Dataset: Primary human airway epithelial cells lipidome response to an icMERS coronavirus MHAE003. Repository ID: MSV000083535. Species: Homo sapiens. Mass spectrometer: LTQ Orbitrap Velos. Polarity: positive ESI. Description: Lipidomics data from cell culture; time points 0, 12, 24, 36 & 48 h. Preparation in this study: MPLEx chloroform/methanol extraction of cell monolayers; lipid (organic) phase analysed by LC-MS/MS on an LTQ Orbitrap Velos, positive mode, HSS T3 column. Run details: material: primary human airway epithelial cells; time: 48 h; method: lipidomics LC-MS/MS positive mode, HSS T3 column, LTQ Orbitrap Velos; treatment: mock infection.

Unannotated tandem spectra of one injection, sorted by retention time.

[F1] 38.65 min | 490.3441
mz = 472.5245 473.4707 155.1708 434.4761 430.4448 428.7812 446.7791 405.4796 432.4567 444.6829 347.6748 431.5279 327.3992 447.4197
abundance = 100.0 71.2 12.7 12.1 11.8 9.6 9.6 9.5 8.5 7.7 7.5 6.9 6.8 6.5

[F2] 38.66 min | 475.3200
mz = 363.1990 419.2612 362.1963 475.3241 418.2566 306.1326 361.1942 307.1331 246.0949 454.2207 150.9945 101.0002 319.7487 426.0376
abundance = 100.0 67.4 61.3 16.7 14.9 9.0 8.9 6.9 4.4 4.3 4.3 4.3 3.7 3.7

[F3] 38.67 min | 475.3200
mz = 419.4493 418.4572 363.3568 362.3666
abundance = 100.0 73.5 6.7 6.0

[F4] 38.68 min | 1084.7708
mz = 255.2914 227.2403 1068.0305 256.0860 1067.3290 359.3030
abundance = 100.0 42.5 21.8 4.3 3.9 3.3

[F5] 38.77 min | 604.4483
mz = 132.0866 586.6512 492.6599 587.6436 585.7833 519.4014 491.5686 473.5205 541.5162 544.6169 572.6545 499.5435 559.6938 546.4306
abundance = 100.0 47.3 31.0 30.4 18.9 13.9 13.4 12.5 11.4 10.4 8.3 8.0 7.9 7.3

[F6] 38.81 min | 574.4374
mz = 474.4428 473.4613 475.4933 556.5652 529.6047 555.6602 516.5956 517.5407 557.6650 227.2430 565.4884 515.4750 518.6012 489.5431
abundance = 100.0 94.8 77.6 36.4 25.9 25.7 23.0 22.8 18.4 14.7 11.1 10.2 7.7 7.3

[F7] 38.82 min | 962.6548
mz = 944.6802 851.7842 699.8101 945.9313 877.6182 900.9335 814.8735 781.0076 767.8177 857.8663 933.3184 774.1177 930.8214 878.5897
abundance = 100.0 68.2 34.9 32.8 31.2 29.4 28.2 23.1 20.4 19.2 15.5 14.9 14.2 13.3

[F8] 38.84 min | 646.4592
mz = 174.2229 628.5931 156.1525 629.7828 548.8429 637.6424 588.6794 586.6038 561.3536 610.6666 360.7516
abundance = 100.0 97.4 42.3 17.3 14.7 4.8 4.6 3.9 3.8 3.8 3.0

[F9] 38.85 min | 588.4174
mz = 570.7148 473.4220 530.5600 571.7390 528.7265 569.8439 503.4821 543.6308 527.9093 546.6822 545.6434 515.6975 531.6773 475.4019
abundance = 100.0 93.8 78.8 46.3 43.0 27.6 17.1 17.0 16.8 15.3 15.2 14.3 14.1 13.2

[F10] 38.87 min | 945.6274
mz = 473.4321 417.3400 361.2774 474.1248
abundance = 100.0 33.6 25.9 3.9

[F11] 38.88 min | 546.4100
mz = 473.3170 417.2554 361.1925 123.0805 133.0858 165.0905 291.2301 362.1859 468.5205 497.0388 150.1443 406.7471 457.6881 107.9647
abundance = 100.0 89.4 17.1 15.8 15.3 9.6 9.1 8.3 6.9 6.8 6.6 6.2 6.1 5.7

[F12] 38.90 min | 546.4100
mz = 473.5124 529.5667 474.5386 528.6420 527.6713 472.5695 490.5699 489.5716 486.5854
abundance = 100.0 41.2 24.0 18.3 6.7 5.0 5.0 4.6 4.1

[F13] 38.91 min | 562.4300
mz = 544.6104 467.2791 474.5620 543.6484 475.4960 545.4538 518.5277 500.5098 517.6008 527.0906 476.4005 473.5768 505.5634 503.7390
abundance = 100.0 94.1 69.0 66.5 57.9 33.7 26.7 26.6 19.2 18.9 17.7 17.3 11.1 10.8

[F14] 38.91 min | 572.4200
mz = 100.1121 417.2549 473.3173 361.1923
abundance = 100.0 16.8 16.1 5.3

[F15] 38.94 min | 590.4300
mz = 573.5873 280.2573 572.6299 530.3214 311.3597 571.7969 505.4395 532.5555 475.7835 545.6059 531.4351 555.0292 558.5538 472.4554
abundance = 100.0 57.4 41.5 26.9 18.8 12.5 8.8 7.7 5.8 5.2 4.3 4.1 3.3 3.1

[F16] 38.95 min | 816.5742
mz = 631.7986 798.8016 702.8179 782.8673 799.8799 184.1850 482.5013 675.9219 456.5279 780.7271 764.8773 481.4901
abundance = 100.0 84.7 16.3 15.6 14.9 7.9 6.1 5.9 5.0 4.8 3.9 3.7

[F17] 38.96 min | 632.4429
mz = 545.3563 184.0730 207.9977 142.1225 425.3981 527.3455 104.1065 361.1785 160.1325 176.9926 160.0734 368.6795 120.9662 210.7873
abundance = 100.0 52.7 28.9 27.5 26.5 24.0 23.1 9.0 8.8 7.8 6.1 5.9 5.7 5.7

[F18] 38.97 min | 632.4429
mz = 614.6409 160.2094 527.5487 142.0851 545.6132 615.6141 519.6827 473.5481 572.7605 574.7301 546.8503 520.6085 547.7678 573.7856
abundance = 100.0 37.9 27.5 21.4 20.9 10.1 8.2 7.8 5.3 5.0 4.6 4.6 3.8 3.2

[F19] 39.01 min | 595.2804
mz = 578.3104 239.2679 322.1333 577.0381
abundance = 100.0 28.6 23.0 8.6

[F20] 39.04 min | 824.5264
mz = 184.0732 227.1998 103.0387 283.2647 255.2291 361.1719 284.2684 145.9026 250.8979 124.9585 416.3658 349.0876 794.5100 397.2047
abundance = 100.0 17.9 13.2 11.6 10.5 8.5 8.1 6.4 5.6 5.0 4.9 4.9 4.4 4.2

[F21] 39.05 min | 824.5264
mz = 765.7670 806.7875 807.8234 639.8191 764.6779 815.5016 781.7970 739.4102 766.8538 701.6427 711.6499 725.8301 724.0419 712.7242
abundance = 100.0 60.0 49.3 41.6 33.0 31.6 26.2 26.2 25.1 19.4 18.9 18.2 18.1 16.8

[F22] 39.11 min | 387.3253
mz = 201.1982 369.4311 219.2653 173.0774 202.0446 370.4254 331.2776
abundance = 100.0 9.2 8.3 6.5 4.6 4.0 3.6

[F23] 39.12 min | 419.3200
mz = 275.1767 127.1545 293.2547 363.3253 167.0500 362.3022 149.0339 85.0919 361.3455 261.1830 402.4582 276.0559 289.2894 279.1527
abundance = 100.0 83.6 77.0 54.0 19.1 16.5 16.0 13.5 7.5 5.8 4.5 3.2 3.2 3.1

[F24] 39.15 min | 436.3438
mz = 419.4229 391.3584 338.4100
abundance = 100.0 38.8 4.0

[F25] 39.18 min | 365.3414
mz = 109.1012 123.1168 95.0856 137.1324 151.1480 365.3450 113.0598 155.1067 347.3308 97.1012 165.1637 111.1168 137.0959 179.1429
abundance = 100.0 92.2 67.3 64.6 57.7 54.5 50.5 40.0 35.9 35.3 27.5 26.8 25.1 22.8

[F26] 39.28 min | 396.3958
mz = 379.4504 354.6748 155.1906 125.1331 253.2576 285.2790 113.1248 167.2168 380.2399 144.1683 311.7026 130.1420 249.2103
abundance = 100.0 30.3 17.1 16.4 14.3 13.0 10.5 9.1 9.0 8.9 8.8 8.3 7.9

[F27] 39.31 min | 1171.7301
mz = 1154.1219 517.6041 789.4822 1060.0803 873.9921 897.8357 520.5448 608.5747 843.7109 1069.7709 435.2247 752.3900 1077.5924 1133.9265
abundance = 100.0 69.2 45.1 41.2 37.5 36.2 32.7 32.6 31.1 30.9 30.1 30.0 26.7 26.2

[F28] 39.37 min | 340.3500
mz = 241.2953 111.1477 178.2097 177.2246 324.1923 157.1755 128.1013 125.1351 135.1610 181.2301 170.2082 98.1221 143.1849 95.1256
abundance = 100.0 68.8 58.9 53.4 51.2 50.2 46.8 46.5 40.0 39.7 38.8 38.1 37.4 34.0

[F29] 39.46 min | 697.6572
mz = 599.7976 679.9280 600.7769 680.7375 638.7221 637.5914 597.2079 662.1890 641.8439 577.8143 639.7468 295.3684 579.0607 654.8224
abundance = 100.0 35.5 25.7 17.6 16.1 11.9 8.2 7.6 7.5 6.3 5.4 5.0 4.9 4.8

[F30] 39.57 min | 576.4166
mz = 558.6651 557.6513 559.5603 531.5575 516.5635 476.5587 539.8152 541.5568 519.8487 491.1860 540.5291 517.6779 311.3867 532.6714
abundance = 100.0 77.7 55.7 32.2 31.9 29.8 17.2 15.3 13.9 12.3 12.2 10.7 9.9 9.3

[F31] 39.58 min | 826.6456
mz = 284.3305 184.0729 641.5137 207.9965 286.9886 515.5583 299.1667 398.9736 346.2925 429.2873 94.9112 689.0120 111.8883 158.0130
abundance = 100.0 42.7 18.5 12.9 9.1 4.5 4.4 4.3 4.2 4.0 3.9 3.8 3.8 3.7

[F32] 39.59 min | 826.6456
mz = 489.4727 641.7711 767.7828 433.4561 808.6793 809.6191 739.7877 544.4590 741.7216 659.7693 749.7095 782.7817 790.4960 370.3772
abundance = 100.0 34.4 13.1 12.7 11.8 11.4 10.4 6.5 5.2 5.1 4.9 4.8 4.6 4.0

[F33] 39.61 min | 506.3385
mz = 488.5773 489.5775 470.5597 471.4830 461.4284 169.0430 422.4780 421.3767 365.3653 448.4766 443.4686 469.2031 321.3363 338.6848
abundance = 100.0 28.2 9.8 7.9 7.2 6.1 6.0 4.9 4.2 3.6 3.4 3.2 3.1 3.0

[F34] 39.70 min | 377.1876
mz = 321.2276 359.4253 265.1544
abundance = 100.0 9.9 3.2

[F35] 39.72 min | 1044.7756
mz = 1028.0305 299.3396 387.3630 271.2885 1026.8854 431.4113 773.8505 315.3847 959.9171 801.7621 229.2762 563.7014 403.4857 623.7466
abundance = 100.0 30.3 27.1 24.0 17.5 11.6 9.9 7.7 6.3 5.8 5.7 4.7 4.7 4.3

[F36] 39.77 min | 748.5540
mz = 227.2388 731.7131 730.9923 227.9806
abundance = 100.0 63.3 11.4 4.7

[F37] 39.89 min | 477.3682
mz = 460.4427 421.5130 458.6727 431.6527 433.7750 403.4706 349.2797 418.6591 123.1514 357.2983 252.9549 345.2848 420.5182 392.6678
abundance = 100.0 81.9 38.9 36.7 33.4 22.5 13.3 13.0 12.9 12.5 12.1 12.0 11.8 11.0

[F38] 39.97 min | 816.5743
mz = 798.7842 631.7417 782.8157 780.8353 662.6772 184.1041 799.9496 702.8423 757.6946 731.7258 696.7937 784.7743
abundance = 100.0 65.6 42.6 18.2 9.5 7.8 6.2 5.7 4.0 4.0 3.8 3.0

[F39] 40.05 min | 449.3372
mz = 413.4714 432.3034 123.1649 393.3899 430.6506 404.4306 363.8593 417.5028 361.4341 433.3719 402.6682 407.4767 179.2260 405.3044
abundance = 100.0 89.6 77.1 72.6 49.4 29.8 28.5 27.7 26.6 25.6 24.7 23.0 20.9 20.4

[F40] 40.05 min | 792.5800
mz = 227.2003 255.2315 199.1688 482.2349 184.0732 120.9660 481.2318 311.2575 312.2609 362.2771
abundance = 100.0 17.3 16.1 9.2 8.8 7.8 7.3 4.5 3.9 3.4

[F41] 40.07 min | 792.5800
mz = 482.4400 481.4032 774.8501 775.8818 607.7808 483.4504 431.3843 484.5002 430.4537 432.4380 429.4275 651.8595 707.3979 748.7633
abundance = 100.0 88.0 68.1 64.2 55.7 21.6 20.5 20.1 19.8 19.0 18.3 10.9 10.4 8.8

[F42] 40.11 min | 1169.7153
mz = 1152.0933 1063.7744 1098.8748 1020.2725 1069.0009 1000.1315 1126.3983 1110.7291 1139.5547 1083.8926 699.2812 1014.9839 595.2950 1052.0020
abundance = 100.0 37.7 34.4 33.5 30.9 27.9 26.9 23.7 22.4 17.8 16.6 16.5 15.8 15.4

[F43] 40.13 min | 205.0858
mz = 149.1713 164.0498 145.0065 177.1820 188.9279
abundance = 100.0 24.5 21.3 11.5 8.6

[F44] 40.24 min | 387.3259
mz = 201.2195 219.2045 173.1474 331.3429
abundance = 100.0 7.7 6.2 3.9

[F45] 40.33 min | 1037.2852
mz = 1020.0844 1019.0131 949.8247 952.7546 1001.9850 309.3556 654.3921 874.9686 655.4952 875.8931 709.4894 594.2723 936.7382 867.9594
abundance = 100.0 90.1 64.2 61.8 54.6 54.0 41.8 38.9 36.4 35.5 33.2 32.5 30.8 28.3

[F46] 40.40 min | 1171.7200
mz = 1154.1449 1086.7312 1136.1406 900.8160 861.8124 780.7607 1037.2057 817.7297 269.0663 804.2130 880.8510 657.3635 529.7285 899.4950
abundance = 100.0 64.1 53.5 49.4 35.0 27.0 24.4 22.4 19.1 18.2 18.1 15.5 15.1 15.0

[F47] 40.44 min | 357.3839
mz = 245.2137 313.2990 301.3073 340.3659 314.3315 269.3120 132.9455 321.3251 283.3040 273.2632 322.3136 227.2456 268.1343 199.1859
abundance = 100.0 83.2 70.1 59.6 36.2 33.5 32.4 26.7 25.7 23.9 23.7 22.1 18.8 17.6

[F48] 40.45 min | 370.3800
mz = 329.1867 195.2008 334.6767 282.3506 295.2454 311.2142 328.3745 227.1871 343.7364 287.2921 268.8185 351.6528 104.1266 253.1794
abundance = 100.0 35.4 30.2 27.8 18.1 14.9 14.0 12.1 9.8 9.7 7.8 7.3 7.2 6.4

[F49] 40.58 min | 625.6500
mz = 607.6104 315.3104 608.5480 569.6614 565.5496 567.6667 569.0261 551.3752 295.2687 419.4872 486.9778 549.8802 509.4091 581.7479
abundance = 100.0 44.6 36.4 32.2 27.3 23.7 21.2 11.9 10.8 8.0 7.5 7.0 6.8 6.3

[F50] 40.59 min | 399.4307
mz = 299.2526 381.4133 255.2913 231.2235 273.2997 199.1711 343.3769 339.3732 311.3732 269.2664 300.2184 357.3937 129.1242
abundance = 100.0 51.7 32.3 21.5 18.6 11.2 5.4 4.4 4.1 4.1 3.7 3.1 3.1

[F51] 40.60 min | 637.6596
mz = 581.4305 327.1219 619.7479 629.0793 620.7213 577.7066 563.6353 431.4948 582.3807 605.7142 578.7641 592.6855 579.7415 313.6782
abundance = 100.0 74.9 23.5 13.8 9.2 9.0 9.0 8.2 7.3 6.8 6.3 5.5 5.4 4.9

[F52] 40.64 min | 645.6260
mz = 533.5883 335.1290 598.7212 627.6734 532.5983 630.6920 542.6451 628.7354 587.6989 599.6750 582.7097 585.6652 490.5837 547.5364
abundance = 100.0 65.5 57.6 38.7 25.2 21.2 17.0 16.1 14.5 11.8 10.9 10.6 8.6 8.2

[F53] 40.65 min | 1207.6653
mz = 558.2940 261.0278 916.5729 396.2413 279.0386 321.0490 336.2203 410.2574 170.9966 468.2629 1207.6560 498.2719 408.2417 644.3312
abundance = 100.0 83.0 46.9 35.8 26.6 8.9 6.0 5.4 5.3 5.1 5.0 4.7 4.6 3.7

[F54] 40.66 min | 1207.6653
mz = 916.8621 558.5027 898.8135 1190.0302 917.6165 796.7793
abundance = 100.0 18.5 10.3 9.6 4.2 3.8

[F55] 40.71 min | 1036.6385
mz = 874.8988 875.8491
abundance = 100.0 22.6

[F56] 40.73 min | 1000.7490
mz = 227.2725 983.9895 387.4584 359.4224 271.3313 983.0624
abundance = 100.0 26.8 10.6 7.0 6.8 5.0

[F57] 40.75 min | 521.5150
mz = 504.5428 461.5128 265.2974 465.5687 463.6736 407.8219 505.4137 466.4912 123.0720 491.8746 419.7245 255.2803 443.7404 383.0154
abundance = 100.0 43.9 43.0 38.9 22.3 18.3 14.6 12.9 12.2 11.5 10.7 10.7 10.7 10.6

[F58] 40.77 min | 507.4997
mz = 489.6667 499.1932 490.7726 228.2717 498.3344 460.6903 461.7393 407.6838 449.8909 433.5253
abundance = 100.0 69.9 6.1 5.9 5.6 5.5 4.9 3.4 3.1 3.1

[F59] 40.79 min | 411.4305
mz = 393.4795 355.4229 369.2245 100.1281 351.3657 323.3709 309.3106 379.4208 217.0838 366.7579 352.3387 127.1405 333.4054 177.2124
abundance = 100.0 26.4 16.1 13.3 12.9 11.5 7.3 6.9 6.2 6.0 4.3 4.2 3.5 3.0

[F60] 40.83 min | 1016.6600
mz = 854.8556 530.6691 529.6521 528.7612 692.7476 998.9905 853.9938 511.6837 931.6398 1000.0558 690.8504 510.6076 875.1322 547.7726
abundance = 100.0 96.4 84.6 64.4 47.8 44.5 41.6 26.1 21.4 17.6 15.1 13.3 13.2 9.2

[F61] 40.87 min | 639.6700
mz = 621.6432 583.5318 579.5172 622.6646 581.7279 565.6879 551.5391 329.2612 582.6258 596.0532 594.1429 576.7200 555.5731 580.5168
abundance = 100.0 52.4 31.1 21.2 18.1 15.6 13.3 13.3 12.8 12.6 11.6 11.3 9.7 8.3

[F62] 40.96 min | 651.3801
mz = 539.2549 595.3175 184.0732 651.3807 483.1929 185.0768
abundance = 100.0 52.0 12.8 11.3 11.3 3.0

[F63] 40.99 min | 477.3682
mz = 459.4694 460.3757 421.4980 419.4827 431.5303 468.8315 393.4270 461.3008 418.4998 420.4614 417.4846 357.0331
abundance = 100.0 28.6 11.2 9.1 4.8 4.4 4.3 4.0 4.0 4.0 3.3 3.1

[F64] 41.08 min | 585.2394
mz = 568.3168 211.2577 340.1658 566.9422
abundance = 100.0 19.4 11.5 7.6

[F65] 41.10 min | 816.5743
mz = 631.7469 798.8069 782.8914 337.3926 780.7236 799.8394 662.6779 461.3590 184.1184 462.4055 630.8523 675.7285 731.3555 797.8665
abundance = 100.0 86.7 32.0 16.3 15.5 14.2 10.7 9.4 9.3 9.0 5.6 5.5 4.1 3.5

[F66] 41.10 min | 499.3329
mz = 443.2703 387.2081 499.3332
abundance = 100.0 17.7 11.7

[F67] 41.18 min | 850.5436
mz = 763.6692 832.8749 665.8575 790.7572 791.7224 566.4367 833.8088 807.6722 792.8751 765.7531 651.7644 664.7789 815.7997 667.6498
abundance = 100.0 65.0 40.1 35.1 29.2 25.5 23.5 21.0 20.9 17.9 17.2 15.7 15.6 13.5

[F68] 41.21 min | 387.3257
mz = 201.2047 201.8269 219.2361 173.1728
abundance = 100.0 12.5 10.7 7.7

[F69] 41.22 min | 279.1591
mz = 205.0793 149.1229
abundance = 100.0 16.1

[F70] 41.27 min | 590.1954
mz = 590.1945 133.0862 291.2287 263.9915 217.0161 260.7623 239.9496 156.1134 152.9452 220.0247
abundance = 100.0 8.2 8.2 5.8 5.2 4.8 4.6 4.6 4.5 4.5

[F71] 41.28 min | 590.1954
mz = 573.7162 572.8966 571.6367 529.8278 530.7609 505.4529 531.6694 554.7913 543.6042 558.6824 532.5794 477.6604 527.7214 546.4931
abundance = 100.0 55.6 47.7 22.0 12.1 11.6 10.3 9.5 8.5 8.3 7.6 7.4 7.3 7.1

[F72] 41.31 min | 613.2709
mz = 357.1889 356.2308 358.1888 595.6356 488.6707 355.2691 594.7047 596.4851 580.3134 567.6563 553.5711 577.8568 527.8965 550.7878
abundance = 100.0 88.5 79.7 79.0 73.0 38.4 33.8 30.3 19.2 16.9 16.9 13.5 11.9 11.0

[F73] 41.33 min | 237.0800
mz = 195.0359 116.9680 237.0829 134.9785
abundance = 100.0 51.0 13.4 7.5

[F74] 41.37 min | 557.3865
mz = 539.6289 538.7039 501.5248 540.5905 483.5615 499.7597 497.7175 521.4603 494.6751 371.4411 549.0189 493.5366 513.7179 512.7787
abundance = 100.0 30.2 29.8 27.9 14.0 12.3 12.2 12.2 11.9 11.1 9.0 6.4 6.2 6.2

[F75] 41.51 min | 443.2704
mz = 387.3749 425.5028 388.2253
abundance = 100.0 7.0 4.9

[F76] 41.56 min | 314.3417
mz = 297.3430 258.2588 174.1663 147.0969 298.2203 160.8486
abundance = 100.0 15.8 5.6 3.7 3.5 3.3

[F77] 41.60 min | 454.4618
mz = 183.2049 408.7071 300.3545 297.3630 378.3022 393.4199 398.4260 410.5033 395.4786 144.1758 420.7542 438.9358 227.9207 328.8165
abundance = 100.0 64.9 43.9 40.6 38.2 36.8 34.7 32.2 28.6 26.1 24.7 23.0 21.9 21.5

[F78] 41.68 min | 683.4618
mz = 624.6735 665.7755 666.6652 585.7516 623.7563 449.4361 625.7557 620.6590 609.7838 598.5951 502.7685 563.7833 500.6912 383.4221
abundance = 100.0 38.1 35.4 15.0 14.3 11.5 11.4 9.2 9.0 7.9 7.7 7.7 7.3 7.0

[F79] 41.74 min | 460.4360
mz = 131.1122 113.1091 443.4679 404.4344 441.7366 131.8873 425.4211 205.1902 127.1566 405.2752
abundance = 100.0 23.5 17.9 13.5 6.8 5.1 4.9 3.8 3.4 3.4

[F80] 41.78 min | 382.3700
mz = 355.3762 365.4527 322.7057 321.7007 125.1656 214.1388 297.2876 356.4260 345.7387 314.6872 309.7408 201.0282 165.1787 175.0418
abundance = 100.0 79.4 19.4 13.1 12.2 11.1 10.2 7.8 7.6 7.0 6.3 5.9 5.5 5.2

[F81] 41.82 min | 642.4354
mz = 625.6323 519.4987 501.5446 624.7718 607.6453
abundance = 100.0 98.9 34.7 7.8 6.7

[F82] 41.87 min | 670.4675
mz = 625.6309 519.5490 501.5524 413.5051 505.4780 607.6094
abundance = 100.0 41.0 38.5 15.1 4.9 4.8

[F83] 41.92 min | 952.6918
mz = 227.2768 935.9397 228.0312 935.1302 515.5309 487.5903 790.7507 531.5799 359.4424
abundance = 100.0 34.1 7.2 6.3 5.0 4.4 3.9 3.6 3.6

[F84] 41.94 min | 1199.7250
mz = 1181.8381 866.0221 1153.9930 982.9193 885.9075 1114.5762 839.7218 821.5905 726.3062 1136.1683 908.9353 819.7767 1183.4972 1182.4448
abundance = 100.0 46.2 43.0 36.8 32.2 29.7 26.2 25.8 23.7 23.3 21.7 21.3 20.7 20.0

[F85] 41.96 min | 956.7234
mz = 255.2720 227.2213 255.9148 939.9017 227.9199 938.8907 359.3482 271.2896 299.2945
abundance = 100.0 66.0 10.6 10.4 6.7 4.7 4.6 3.4 3.3

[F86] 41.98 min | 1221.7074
mz = 856.5744 1221.7083 1018.6281 388.1213 226.0682
abundance = 100.0 86.4 26.9 8.7 3.2

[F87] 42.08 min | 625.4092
mz = 607.5365 519.4927 501.5278 503.4838 500.8097 383.4224 365.3073 245.1411 265.1400 215.1635 263.2540 608.6406
abundance = 100.0 56.3 36.5 26.4 11.0 5.4 5.2 4.0 4.0 3.8 3.6 3.0

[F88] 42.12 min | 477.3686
mz = 460.4647 421.4435 417.4191 419.4702 441.5179 458.6796 403.3888 420.4812 393.4617 404.4556 207.1069 165.1721 418.4304 401.6588
abundance = 100.0 66.7 48.7 47.2 46.8 43.0 23.6 18.1 17.1 16.1 16.1 15.7 14.3 13.9

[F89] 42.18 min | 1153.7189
mz = 1136.0504 1068.7441 819.7197 986.9602 841.8258 1097.7646 1045.8757 774.8612 1035.1172 1072.1797 964.8298 743.6112 923.9032 1125.4832
abundance = 100.0 99.7 82.2 81.6 72.3 70.8 69.7 63.1 62.8 61.8 54.1 53.9 53.0 51.8

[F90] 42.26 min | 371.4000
mz = 195.0358 371.3994 116.9680 355.0698 285.0094 329.0071 310.9965 268.9497 343.3772 353.0429
abundance = 100.0 16.7 16.2 11.0 10.1 9.8 8.7 7.5 3.7 3.5

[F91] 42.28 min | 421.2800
mz = 350.1990 421.2852 251.0813 309.1597 308.1520 321.1590 351.2061 403.2743 322.1635 239.0815 238.0735
abundance = 100.0 94.6 88.6 71.6 65.7 8.5 5.8 4.9 4.0 3.8 3.6
